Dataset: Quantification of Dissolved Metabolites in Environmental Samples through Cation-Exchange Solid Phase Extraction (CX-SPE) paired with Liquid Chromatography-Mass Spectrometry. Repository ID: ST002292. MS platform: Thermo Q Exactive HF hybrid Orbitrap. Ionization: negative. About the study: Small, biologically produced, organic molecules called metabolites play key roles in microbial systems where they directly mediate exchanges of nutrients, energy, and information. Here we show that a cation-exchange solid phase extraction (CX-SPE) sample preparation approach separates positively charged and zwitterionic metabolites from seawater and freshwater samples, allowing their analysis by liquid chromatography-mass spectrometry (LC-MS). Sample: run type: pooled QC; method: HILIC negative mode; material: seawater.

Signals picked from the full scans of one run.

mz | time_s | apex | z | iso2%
164.082 | 178 | 1.1e5 | - | -
203.094 | 178 | 1.1e5 | - | -
225.796 | 178 | 9.5e4 | - | -
176.083 | 178 | 9.3e4 | - | -
120.019 | 178 | 9.3e4 | - | -
137.046 | 178 | 8.6e4 | - | -
95.060 | 178 | 8.6e4 | - | -
150.030 | 178 | 8.4e4 | - | -
123.019 | 178 | 8.4e4 | - | -
204.935 | 178 | 8.2e4 | - | -
149.083 | 178 | 8.2e4 | - | -
117.045 | 178 | 7.8e4 | - | -
84.027 | 178 | 7.7e4 | - | -
201.089 | 178 | 7.2e4 | - | -
227.472 | 178 | 7.1e4 | - | -
243.100 | 178 | 6.9e4 | - | -
328.156 | 178 | 6.3e4 | - | -
140.395 | 178 | 5.8e4 | - | -
139.537 | 178 | 5.6e4 | - | -
125.071 | 178 | 3.8e4 | - | -
338.993 | 179 | 2.6e5 | - | -
140.962 | 179 | 1.7e5 | - | -
528.006 | 179 | 8.7e4 | - | -
122.962 | 179 | 8.5e4 | - | -
224.944 | 179 | 8.4e4 | - | -
230.105 | 179 | 7.4e4 | - | -
527.982 | 179 | 6.3e4 | - | -
212.132 | 179 | 6.3e4 | - | -
393.011 | 179 | 4.5e4 | - | -
132.020 | 179 | 4.4e4 | - | -
97.947 | 179 | 4.3e4 | - | -
129.045 | 179 | 4.3e4 | - | -
107.933 | 179 | 4.2e4 | - | -
213.186 | 179 | 3.7e4 | - | -
302.922 | 180 | 2.6e5 | - | -
81.952 | 180 | 1.7e5 | - | -
107.037 | 180 | 1.2e5 | - | -
164.046 | 180 | 8.1e4 | - | -
211.074 | 180 | 7.1e4 | - | -
98.035 | 180 | 7.0e4 | - | -
76.003 | 180 | 6.1e4 | - | -
139.051 | 180 | 5.9e4 | - | -
122.035 | 181 | 3.5e5 | - | -
177.078 | 181 | 2.8e5 | - | -
162.067 | 181 | 2.8e5 | - | -
144.056 | 181 | 2.7e5 | - | -
172.062 | 181 | 2.7e5 | - | -
146.072 | 181 | 2.6e5 | - | -
116.025 | 181 | 2.6e5 | - | -
135.067 | 181 | 2.3e5 | - | -
149.046 | 181 | 2.1e5 | - | -
162.078 | 181 | 1.9e5 | - | -
174.078 | 181 | 1.6e5 | - | -
133.040 | 181 | 1.6e5 | - | -
160.051 | 181 | 1.6e5 | - | -
183.067 | 181 | 1.5e5 | - | -
156.056 | 181 | 1.4e5 | - | -
135.056 | 181 | 1.4e5 | - | -
225.090 | 181 | 1.3e5 | - | -
210.079 | 181 | 1.3e5 | - | -
216.089 | 181 | 1.1e5 | - | -
115.029 | 181 | 1.1e5 | - | -
74.024 | 181 | 1.1e5 | - | -
134.059 | 181 | 1.0e5 | - | -
174.067 | 181 | 9.8e4 | - | -
241.084 | 181 | 9.1e4 | - | -
237.090 | 181 | 7.6e4 | - | -
227.105 | 181 | 7.3e4 | - | -
146.047 | 181 | 6.8e4 | - | -
123.950 | 181 | 5.5e4 | - | -
159.030 | 181 | 4.9e4 | - | -
143.965 | 181 | 4.7e4 | - | -
61.017 | 182 | 1.5e5 | - | -
104.993 | 182 | 1.2e5 | - | -
162.960 | 182 | 8.2e4 | - | -
283.629 | 182 | 4.5e4 | - | -
127.003 | 182 | 4.3e4 | - | -
148.113 | 183 | 4.4e4 | - | -
94.997 | 183 | 4.4e4 | - | -
201.023 | 184 | 1.6e5 | - | -
61.036 | 184 | 6.0e4 | - | -
121.029 | 185 | 1.6e5 | - | -
61.003 | 185 | 1.3e5 | - | -
257.240 | 185 | 5.1e4 | - | -
277.061 | 185 | 4.6e4 | - | -
199.074 | 186 | 8.1e4 | - | -
189.089 | 186 | 4.1e4 | - | -
122.035 | 187 | 2.3e5 | - | -
123.067 | 187 | 2.2e5 | - | -
202.074 | 187 | 1.1e5 | - | -
190.073 | 187 | 1.0e5 | - | -
191.094 | 187 | 7.2e4 | - | -
184.991 | 187 | 4.4e4 | - | -
146.046 | 187 | 4.0e4 | - | -
90.009 | 188 | 2.4e5 | - | -
128.054 | 188 | 9.5e4 | - | -
188.094 | 188 | 9.4e4 | - | -
258.922 | 188 | 5.8e4 | - | -
262.914 | 188 | 5.3e4 | - | -
182.047 | 188 | 4.5e4 | - | -
240.089 | 188 | 4.4e4 | - | -
157.991 | 188 | 4.3e4 | - | -
226.074 | 188 | 4.0e4 | - | -
205.018 | 188 | 3.9e4 | - | -
261.114 | 188 | 3.8e4 | - | -
215.002 | 189 | 7.9e4 | - | -
260.916 | 189 | 6.5e4 | - | -
130.057 | 190 | 6.1e4 | - | -
215.105 | 190 | 4.1e4 | - | -
176.057 | 190 | 4.1e4 | - | -
136.891 | 190 | 4.0e4 | - | -
61.002 | 192 | 2.3e5 | - | -
166.014 | 192 | 6.0e4 | - | -
198.041 | 192 | 4.7e4 | - | -
179.057 | 192 | 4.1e4 | - | -
167.035 | 192 | 3.7e4 | - | -
164.082 | 193 | 8.8e4 | - | -
139.051 | 193 | 5.6e4 | - | -
379.139 | 193 | 4.2e4 | - | -
196.025 | 194 | 3.4e5 | 1 | -
164.986 | 196 | 2.0e5 | - | -
229.018 | 196 | 9.3e4 | - | -
145.086 | 196 | 6.4e4 | - | -
139.062 | 196 | 3.9e4 | - | -
88.003 | 198 | 9.8e4 | - | -
126.952 | 198 | 6.9e4 | - | -
61.996 | 199 | 2.9e5 | - | -
61.027 | 199 | 6.4e4 | - | -
108.021 | 199 | 6.4e4 | - | -
154.051 | 199 | 5.1e4 | - | -
151.007 | 199 | 4.0e4 | - | -
136.040 | 200 | 5.8e4 | - | -
213.023 | 201 | 1.3e5 | - | -
61.005 | 201 | 4.7e4 | - | -
128.009 | 201 | 8.9e4 | - | -
227.464 | 201 | 4.3e4 | - | -
122.035 | 202 | 3.3e5 | - | -
198.078 | 202 | 2.1e5 | - | -
108.019 | 202 | 1.9e5 | - | -
190.073 | 202 | 1.7e5 | - | -
174.078 | 202 | 1.5e5 | - | -
107.037 | 202 | 1.2e5 | - | -
142.040 | 202 | 1.1e5 | - | -
237.090 | 202 | 8.8e4 | - | -
84.019 | 202 | 8.0e4 | - | -
188.057 | 202 | 8.0e4 | - | -
230.105 | 202 | 7.1e4 | - | -
146.055 | 202 | 7.0e4 | - | -
255.101 | 202 | 6.1e4 | - | -
189.089 | 202 | 5.2e4 | - | -
137.071 | 202 | 5.2e4 | - | -
176.058 | 202 | 4.9e4 | - | -
179.093 | 202 | 4.9e4 | - | -
125.071 | 202 | 4.3e4 | - | -
240.089 | 202 | 3.8e4 | - | -
117.091 | 203 | 4.0e4 | - | -
134.072 | 204 | 1.9e5 | - | -
109.051 | 204 | 1.1e5 | - | -
104.024 | 204 | 1.1e5 | - | -
148.070 | 204 | 5.1e4 | - | -
193.073 | 204 | 5.0e4 | - | -
173.035 | 204 | 4.2e4 | - | -
123.028 | 204 | 3.9e4 | - | -
115.050 | 204 | 3.7e4 | - | -
129.055 | 205 | 1.6e5 | - | -
178.054 | 205 | 4.6e4 | - | -
144.066 | 206 | 2.0e5 | - | -
226.018 | 206 | 5.2e4 | - | -
228.205 | 206 | 4.5e4 | - | -
94.996 | 206 | 3.9e4 | - | -
138.019 | 207 | 2.3e5 | - | -
61.010 | 207 | 4.8e4 | - | -
185.154 | 207 | 4.4e4 | - | -
239.093 | 207 | 3.9e4 | - | -
241.997 | 208 | 4.9e4 | - | -
395.091 | 208 | 3.8e4 | - | -
247.138 | 208 | 3.7e4 | - | -
168.030 | 209 | 2.2e5 | - | -
115.998 | 209 | 5.3e4 | - | -
386.183 | 209 | 4.1e4 | - | -
108.995 | 209 | 3.8e4 | - | -
61.002 | 211 | 1.7e5 | - | -
167.053 | 211 | 1.5e5 | - | -
186.113 | 211 | 4.6e4 | - | -
214.018 | 211 | 4.2e4 | - | -
134.009 | 211 | 4.2e4 | - | -
204.034 | 211 | 3.9e4 | - | -
227.464 | 211 | 3.9e4 | - | -
160.991 | 212 | 8.5e4 | - | -
241.072 | 212 | 5.2e4 | - | -
140.968 | 213 | 2.0e5 | - | -
221.155 | 213 | 5.3e4 | - | -
94.962 | 213 | 4.1e4 | - | -
108.021 | 213 | 3.7e4 | - | -
89.013 | 214 | 1.0e5 | - | -
275.093 | 215 | 4.1e4 | - | -
137.994 | 216 | 7.1e4 | - | -
181.992 | 217 | 8.2e4 | - | -
212.132 | 217 | 5.6e4 | - | -
177.981 | 217 | 5.5e4 | - | -
